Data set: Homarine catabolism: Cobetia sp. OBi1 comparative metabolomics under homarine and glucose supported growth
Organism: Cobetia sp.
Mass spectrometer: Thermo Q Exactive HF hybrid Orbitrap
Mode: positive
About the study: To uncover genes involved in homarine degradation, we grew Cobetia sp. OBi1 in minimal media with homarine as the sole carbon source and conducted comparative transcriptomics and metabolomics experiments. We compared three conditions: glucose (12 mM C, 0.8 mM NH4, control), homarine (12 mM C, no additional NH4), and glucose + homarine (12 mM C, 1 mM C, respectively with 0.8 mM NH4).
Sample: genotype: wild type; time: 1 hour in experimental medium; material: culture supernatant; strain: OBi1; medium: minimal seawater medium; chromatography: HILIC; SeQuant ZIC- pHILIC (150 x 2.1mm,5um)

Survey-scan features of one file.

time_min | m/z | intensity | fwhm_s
0.07 | 128.071 | 1.8e5 | 5
0.07 | 91.042 | 1.7e5 | 5
0.07 | 136.022 | 1.6e5 | 18
0.07 | 84.081 | 1.3e5 | 6
0.07 | 128.107 | 1.2e5 | 5
0.07 | 115.076 | 1.1e5 | 5
0.07 | 68.050 | 9.0e4 | 7
0.07 | 99.045 | 8.8e4 | 4
0.07 | 153.091 | 8.6e4 | 8
0.07 | 127.074 | 8.3e4 | 15
0.09 | 128.144 | 1.6e5 | 4
0.09 | 140.071 | 1.5e5 | 4
0.11 | 118.087 | 2.0e5 | 6
0.11 | 142.086 | 1.8e5 | 8
0.11 | 94.046 | 1.3e5 | 4
0.11 | 227.529 | 9.6e4 | 6
0.11 | 66.035 | 5.9e4 | 63
0.14 | 283.070 | 1.2e5 | 81
0.14 | 312.229 | 7.0e4 | 12
0.14 | 396.395 | 5.2e4 | 13
0.14 | 117.103 | 4.6e4 | 12
0.14 | 286.213 | 4.2e4 | 19
0.14 | 147.113 | 3.5e4 | 6
0.14 | 208.191 | 3.5e4 | 6
0.15 | 382.130 | 1.9e5 | 85
0.15 | 283.144 | 1.1e5 | 6
0.15 | 228.233 | 4.0e4 | 93
0.15 | 428.276 | 3.7e4 | 33
0.15 | 398.169 | 3.6e4 | 4
0.15 | 431.385 | 3.5e4 | 43
0.15 | 142.159 | 3.3e4 | 6
0.15 | 420.214 | 3.1e4 | 57
0.15 | 126.076 | 2.9e4 | 6
0.15 | 301.158 | 2.8e4 | 6
0.17 | 327.206 | 1.9e5 | 35
0.17 | 268.155 | 1.0e5 | 11
0.17 | 257.153 | 9.4e4 | 13
0.17 | 358.202 | 8.5e4 | 65
0.17 | 240.104 | 6.4e4 | 5
0.17 | 388.212 | 5.1e4 | 28
0.17 | 107.071 | 3.5e4 | 34
0.17 | 229.199 | 2.6e4 | 8
0.17 | 115.051 | 2.6e4 | 8
0.18 | 71.061 | 2.1e5 | 30
0.18 | 708.512 | 6.6e4 | 44
0.18 | 286.117 | 6.4e4 | 24
0.18 | 126.078 | 4.0e4 | 31
0.18 | 324.217 | 3.3e4 | 14
0.18 | 270.148 | 3.1e4 | 22
0.18 | 120.056 | 2.7e4 | 22
0.18 | 231.077 | 2.6e4 | 35
0.18 | 199.054 | 2.3e4 | 24
0.18 | 384.359 | 1.9e4 | 11
0.18 | 228.123 | 1.8e4 | 8
0.20 | 90.011 | 2.7e4 | 20
0.20 | 360.145 | 2.2e4 | 8
0.21 | 134.097 | 3.4e4 | 26
0.21 | 461.273 | 3.0e4 | 18
0.21 | 288.113 | 2.3e4 | 16
0.21 | 113.046 | 2.0e4 | 5
0.23 | 73.040 | 1.4e5 | 68
0.23 | 139.988 | 1.1e5 | 133
0.23 | 339.182 | 8.3e4 | 84
0.23 | 142.123 | 6.9e4 | 36
0.23 | 135.077 | 4.6e4 | 76
0.23 | 299.044 | 3.9e4 | 60
0.23 | 349.165 | 2.3e4 | 25
0.23 | 262.144 | 2.1e4 | 4
0.24 | 312.195 | 1.3e5 | 34
0.24 | 329.280 | 5.2e4 | 88
0.24 | 493.328 | 3.0e4 | 41
0.24 | 136.062 | 2.3e4 | 29
0.24 | 175.098 | 2.3e4 | 7
0.26 | 95.025 | 1.3e5 | 14
0.26 | 329.149 | 8.9e4 | 32
0.26 | 342.108 | 6.9e4 | 35
0.26 | 305.189 | 5.2e4 | 30
0.26 | 179.064 | 3.8e4 | 31
0.26 | 100.040 | 2.6e4 | 5
0.26 | 330.264 | 2.5e4 | 29
0.26 | 314.148 | 2.5e4 | 20
0.26 | 180.102 | 2.4e4 | 29
0.26 | 188.128 | 2.1e4 | 7
0.26 | 182.191 | 2.0e4 | 6
0.26 | 434.161 | 1.9e4 | 8
0.28 | 91.030 | 1.1e5 | 10
0.28 | 180.982 | 3.9e4 | 92
0.28 | 130.065 | 2.8e4 | 38
0.28 | 111.081 | 2.2e4 | 12
0.28 | 278.066 | 2.0e4 | 8
0.28 | 158.986 | 1.9e4 | 8
0.29 | 365.317 | 2.1e4 | 31
0.29 | 165.139 | 1.9e4 | 8
0.31 | 340.084 | 2.0e4 | 6
0.32 | 241.060 | 4.5e4 | 87
0.32 | 536.166 | 3.3e4 | 83
0.32 | 99.100 | 1.9e4 | 25
0.34 | 165.991 | 3.2e4 | 30
0.34 | 243.207 | 2.5e4 | 20
0.36 | 166.087 | 2.0e4 | 27
0.36 | 406.057 | 1.9e4 | 9
0.37 | 148.087 | 3.5e4 | 89
0.37 | 371.092 | 3.2e4 | 16
0.37 | 227.512 | 2.6e4 | 7
0.37 | 113.060 | 2.4e4 | 10
0.37 | 114.128 | 2.1e4 | 12
0.37 | 174.113 | 2.0e4 | 14
0.39 | 209.154 | 2.3e4 | 19
0.39 | 366.373 | 1.9e4 | 9
0.40 | 290.153 | 4.1e4 | 43
0.40 | 384.146 | 3.3e4 | 76
0.40 | 169.002 | 2.8e4 | 86
0.40 | 310.061 | 2.5e4 | 9
0.40 | 213.160 | 2.3e4 | 19
0.40 | 167.107 | 2.1e4 | 9
0.42 | 297.042 | 2.7e4 | 23
0.42 | 191.111 | 2.6e4 | 74
0.42 | 153.102 | 2.3e4 | 14
0.42 | 359.205 | 2.2e4 | 41
0.42 | 79.042 | 1.9e4 | 14
0.42 | 108.058 | 1.9e4 | 15
0.43 | 100.040 | 2.8e4 | 35
0.45 | 91.030 | 1.4e5 | 27
0.45 | 60.082 | 2.2e4 | 42
0.45 | 94.053 | 2.2e4 | 10
0.47 | 81.045 | 1.4e5 | 32
0.47 | 215.089 | 2.9e4 | 15
0.47 | 294.952 | 1.9e4 | 20
0.48 | 437.346 | 2.3e4 | 8
0.48 | 127.062 | 2.3e4 | 47
0.50 | 339.088 | 4.9e4 | 68
0.50 | 371.327 | 3.8e4 | 24
0.50 | 178.058 | 3.4e4 | 86
0.50 | 399.395 | 2.1e4 | 31
0.50 | 85.040 | 2.1e4 | 16
0.50 | 198.149 | 1.9e4 | 26
0.51 | 125.082 | 1.7e5 | 16
0.51 | 105.045 | 6.4e4 | 12
0.51 | 251.991 | 5.2e4 | 86
0.51 | 125.091 | 4.2e4 | 94
0.51 | 156.150 | 2.4e4 | 8
0.51 | 251.223 | 1.8e4 | 11
0.53 | 318.301 | 2.5e4 | 39
0.53 | 355.103 | 2.2e4 | 19
0.53 | 194.129 | 2.2e4 | 8
0.53 | 261.121 | 2.2e4 | 5
0.53 | 141.091 | 1.9e4 | 5
0.53 | 262.144 | 1.8e4 | 5
0.54 | 181.015 | 5.1e4 | 67
0.54 | 128.082 | 2.7e4 | 74
0.54 | 384.359 | 2.2e4 | 22
0.54 | 115.076 | 2.0e4 | 5
0.54 | 461.273 | 1.8e4 | 19
0.57 | 178.986 | 9.0e4 | 124
0.57 | 326.175 | 6.2e4 | 85
0.57 | 279.124 | 5.0e4 | 80
0.57 | 242.105 | 4.4e4 | 87
0.57 | 472.176 | 3.4e4 | 73
0.57 | 164.971 | 3.1e4 | 30
0.57 | 260.151 | 2.1e4 | 17
0.57 | 115.051 | 1.8e4 | 9
0.59 | 65.027 | 3.4e4 | 29
0.59 | 332.186 | 2.2e4 | 28
0.59 | 172.097 | 2.1e4 | 41
0.61 | 202.217 | 2.7e4 | 45
0.61 | 500.190 | 2.3e4 | 8
0.61 | 304.285 | 1.8e4 | 12
0.62 | 223.977 | 6.2e4 | 85
0.62 | 343.155 | 2.2e4 | 46
0.62 | 352.260 | 1.9e4 | 16
0.62 | 243.055 | 1.9e4 | 19
0.64 | 84.064 | 1.3e5 | 24
0.64 | 407.050 | 3.3e4 | 57
0.64 | 371.092 | 3.0e4 | 61
0.64 | 420.332 | 2.5e4 | 19
0.64 | 211.108 | 2.2e4 | 11
0.65 | 62.983 | 3.0e4 | 68
0.65 | 256.166 | 2.3e4 | 10
0.67 | 213.065 | 2.6e4 | 77
0.67 | 121.029 | 1.9e4 | 10
0.68 | 200.969 | 2.2e4 | 6
0.68 | 316.321 | 1.9e4 | 5
0.70 | 95.025 | 1.5e5 | 28
0.70 | 193.002 | 1.3e5 | 137
0.70 | 399.109 | 3.6e4 | 69
0.70 | 227.495 | 2.1e4 | 6
0.71 | 152.071 | 2.7e4 | 43
0.71 | 173.129 | 1.8e4 | 6
0.73 | 61.040 | 2.0e5 | 5
0.73 | 105.045 | 7.1e4 | 10
0.73 | 140.011 | 2.4e4 | 15
0.73 | 150.128 | 2.1e4 | 19
0.73 | 240.233 | 1.9e4 | 8
0.74 | 315.301 | 4.8e4 | 88
0.74 | 384.403 | 2.8e4 | 52
0.74 | 193.134 | 2.6e4 | 67
0.74 | 349.165 | 1.9e4 | 10
0.76 | 84.064 | 1.5e5 | 6
0.76 | 209.013 | 8.6e4 | 134
0.76 | 353.936 | 5.0e4 | 70
0.76 | 141.984 | 4.5e4 | 85
0.76 | 117.066 | 2.4e4 | 64
0.78 | 125.082 | 1.7e5 | 13
0.78 | 148.112 | 4.9e4 | 19
0.78 | 126.078 | 2.7e4 | 16
0.78 | 261.121 | 2.6e4 | 48
0.78 | 179.118 | 1.9e4 | 6
0.78 | 144.928 | 1.8e4 | 11
0.79 | 112.062 | 1.5e5 | 13
0.79 | 140.144 | 6.5e4 | 32
0.79 | 96.056 | 6.3e4 | 14
0.79 | 136.087 | 4.1e4 | 92
0.79 | 434.162 | 2.8e4 | 11
0.79 | 164.082 | 2.1e4 | 18
0.79 | 120.081 | 1.8e4 | 34
0.81 | 324.217 | 2.4e4 | 26
0.81 | 153.102 | 2.4e4 | 55
0.81 | 325.081 | 2.2e4 | 34
0.81 | 70.041 | 2.1e4 | 14
0.81 | 227.485 | 2.1e4 | 5
0.81 | 180.102 | 2.0e4 | 4
0.82 | 107.061 | 4.6e4 | 85
0.82 | 475.298 | 3.3e4 | 74
0.82 | 227.212 | 3.2e4 | 40
0.82 | 84.058 | 3.1e4 | 39
0.82 | 258.280 | 2.5e4 | 78
0.82 | 186.222 | 2.2e4 | 18
0.82 | 127.123 | 2.1e4 | 33
0.82 | 428.207 | 2.0e4 | 15
0.84 | 275.278 | 2.9e4 | 40
0.84 | 89.072 | 2.6e4 | 60
0.84 | 231.251 | 1.9e4 | 27
0.84 | 208.021 | 1.8e4 | 16
0.85 | 210.029 | 2.0e4 | 15
0.87 | 91.030 | 1.5e5 | 17
0.87 | 111.067 | 1.2e5 | 110
0.87 | 172.153 | 3.5e4 | 31
0.87 | 312.041 | 2.7e4 | 61
0.87 | 299.155 | 2.4e4 | 9
0.87 | 121.029 | 2.1e4 | 17
0.87 | 108.057 | 1.9e4 | 8
0.88 | 199.049 | 3.8e4 | 91
0.88 | 159.031 | 2.6e4 | 36
0.88 | 156.102 | 2.2e4 | 48
0.88 | 423.157 | 1.9e4 | 20
0.90 | 113.046 | 2.0e4 | 31
0.91 | 158.097 | 5.4e4 | 53
0.91 | 338.093 | 5.1e4 | 19
0.91 | 279.019 | 4.6e4 | 58
0.93 | 250.051 | 4.1e4 | 81
0.93 | 166.086 | 2.1e4 | 8
0.94 | 89.108 | 2.0e5 | 41
0.94 | 81.045 | 1.4e5 | 42
0.96 | 166.050 | 2.3e4 | 49
0.96 | 171.138 | 2.2e4 | 35
0.96 | 227.480 | 2.2e4 | 6
0.98 | 71.061 | 1.9e5 | 12
0.99 | 306.181 | 1.9e4 | 6
1.01 | 256.264 | 4.4e4 | 52
1.01 | 294.952 | 2.4e4 | 16
1.02 | 105.045 | 7.1e4 | 12
1.02 | 147.055 | 3.0e4 | 82
1.02 | 203.101 | 2.5e4 | 56
1.02 | 318.301 | 2.4e4 | 12
1.02 | 721.507 | 2.2e4 | 19
1.02 | 167.082 | 1.9e4 | 6
1.02 | 165.139 | 1.8e4 | 17
1.02 | 228.123 | 1.8e4 | 5
1.04 | 376.141 | 7.9e4 | 88
1.04 | 216.095 | 2.9e4 | 53
1.04 | 202.217 | 2.7e4 | 20
1.04 | 515.161 | 2.4e4 | 21
1.04 | 210.029 | 2.1e4 | 6
1.04 | 150.091 | 2.1e4 | 9
1.04 | 162.103 | 2.1e4 | 28
1.04 | 154.123 | 1.9e4 | 17
1.05 | 383.114 | 4.2e4 | 77
1.05 | 126.078 | 2.6e4 | 8
1.05 | 102.055 | 2.5e4 | 37
1.05 | 365.317 | 2.4e4 | 39
1.05 | 398.041 | 2.2e4 | 48
1.07 | 144.982 | 1.4e5 | 87
1.07 | 246.243 | 3.3e4 | 84
1.07 | 189.114 | 3.1e4 | 83
1.07 | 170.118 | 2.9e4 | 85
1.07 | 355.935 | 2.4e4 | 38
1.07 | 209.154 | 2.2e4 | 51
1.07 | 461.273 | 2.1e4 | 11
1.08 | 216.113 | 4.7e4 | 86
1.08 | 465.377 | 2.7e4 | 50
1.08 | 200.969 | 2.4e4 | 10
1.08 | 97.085 | 2.2e4 | 28
1.08 | 323.057 | 2.0e4 | 18
1.08 | 411.989 | 1.9e4 | 26
1.10 | 438.379 | 2.4e4 | 7
1.10 | 175.098 | 2.2e4 | 25
1.10 | 500.190 | 2.0e4 | 22
1.10 | 310.061 | 1.8e4 | 6
1.11 | 146.981 | 6.1e4 | 85
1.11 | 336.326 | 5.1e4 | 88
1.11 | 230.093 | 3.2e4 | 14
1.11 | 313.176 | 2.4e4 | 83
1.11 | 187.144 | 1.8e4 | 9
1.13 | 202.098 | 1.6e5 | 86
1.13 | 227.472 | 2.2e4 | 7
1.13 | 167.107 | 2.1e4 | 15
1.13 | 340.349 | 2.1e4 | 22
1.13 | 165.103 | 1.9e4 | 14
1.14 | 279.060 | 3.2e4 | 50
1.14 | 663.454 | 2.4e4 | 65
1.14 | 316.321 | 2.4e4 | 20
1.14 | 150.092 | 2.2e4 | 14
1.14 | 241.004 | 2.0e4 | 26
1.14 | 113.060 | 1.9e4 | 17
1.16 | 150.027 | 7.4e4 | 96
1.16 | 354.051 | 6.8e4 | 72
1.16 | 240.143 | 4.6e4 | 84
1.16 | 263.084 | 4.4e4 | 62
1.16 | 313.997 | 3.8e4 | 67
1.16 | 133.064 | 3.5e4 | 84
1.16 | 680.481 | 3.2e4 | 60
1.16 | 521.169 | 3.0e4 | 25
1.16 | 379.140 | 2.1e4 | 12
1.16 | 127.123 | 2.0e4 | 23
1.16 | 120.081 | 2.0e4 | 4
1.18 | 338.057 | 8.8e4 | 79
1.18 | 375.157 | 4.0e4 | 36
1.18 | 126.078 | 2.7e4 | 9
1.18 | 140.011 | 1.9e4 | 19
1.19 | 251.985 | 2.2e4 | 77
1.21 | 187.087 | 2.2e4 | 20
1.21 | 73.066 | 1.8e4 | 17
1.22 | 360.180 | 8.5e4 | 83
1.22 | 302.115 | 5.9e4 | 75
1.22 | 138.103 | 3.3e4 | 86
1.22 | 155.118 | 2.2e4 | 15
1.22 | 231.251 | 2.0e4 | 17
1.22 | 127.062 | 2.0e4 | 6
1.22 | 182.191 | 1.8e4 | 26
1.24 | 71.061 | 2.0e5 | 9
1.24 | 499.187 | 9.6e4 | 77
1.24 | 163.098 | 3.8e4 | 79
1.24 | 227.468 | 2.4e4 | 8
1.24 | 515.161 | 2.0e4 | 19
1.27 | 105.045 | 7.0e4 | 8
1.27 | 244.264 | 4.0e4 | 89
1.27 | 278.066 | 3.2e4 | 56
1.27 | 224.100 | 3.1e4 | 86
1.27 | 349.166 | 2.2e4 | 26
1.27 | 399.395 | 2.1e4 | 11
1.27 | 215.089 | 2.1e4 | 7
1.27 | 97.065 | 2.1e4 | 60
1.27 | 355.102 | 2.1e4 | 11
1.27 | 289.176 | 1.8e4 | 7
1.28 | 164.137 | 2.9e4 | 45
1.28 | 295.026 | 2.6e4 | 42
1.28 | 272.259 | 2.3e4 | 13
1.30 | 464.374 | 9.0e4 | 47
1.30 | 262.092 | 6.2e4 | 86
1.30 | 275.118 | 5.3e4 | 24
1.30 | 196.108 | 4.7e4 | 6
1.30 | 151.098 | 3.1e4 | 39
1.30 | 243.207 | 3.0e4 | 56
1.30 | 207.124 | 2.7e4 | 77
1.30 | 282.031 | 2.4e4 | 76
1.30 | 318.301 | 2.0e4 | 14
1.30 | 179.118 | 1.9e4 | 9
1.30 | 201.045 | 1.8e4 | 14
1.31 | 342.170 | 1.6e5 | 83
1.31 | 292.014 | 1.0e5 | 83
1.31 | 368.099 | 6.1e4 | 89
1.31 | 139.059 | 2.5e4 | 19
1.31 | 343.155 | 2.2e4 | 23
1.31 | 141.102 | 2.0e4 | 26
1.31 | 89.035 | 1.9e4 | 10
1.31 | 340.349 | 1.9e4 | 11
1.33 | 154.086 | 2.7e4 | 58
1.33 | 120.081 | 1.9e4 | 11
1.33 | 334.311 | 1.9e4 | 10
1.34 | 340.083 | 4.3e4 | 20
1.34 | 479.201 | 2.2e4 | 10
1.34 | 227.460 | 2.0e4 | 12
1.36 | 195.123 | 3.2e4 | 37
1.36 | 211.108 | 2.5e4 | 45
1.42 | 128.107 | 2.0e4 | 12
1.44 | 370.148 | 9.0e4 | 8
1.44 | 466.078 | 3.6e4 | 7
1.44 | 702.214 | 2.7e4 | 4
1.44 | 314.148 | 2.1e4 | 7
1.45 | 386.153 | 7.7e4 | 8
1.45 | 342.116 | 7.1e4 | 8
1.45 | 554.177 | 4.2e4 | 5
1.45 | 389.112 | 3.5e4 | 7
1.45 | 628.195 | 3.0e4 | 5
1.45 | 141.114 | 2.9e4 | 85
1.45 | 480.157 | 2.5e4 | 5
1.45 | 121.029 | 2.2e4 | 20
1.45 | 229.073 | 2.2e4 | 45
1.45 | 165.103 | 2.1e4 | 8
1.47 | 323.057 | 2.3e4 | 11
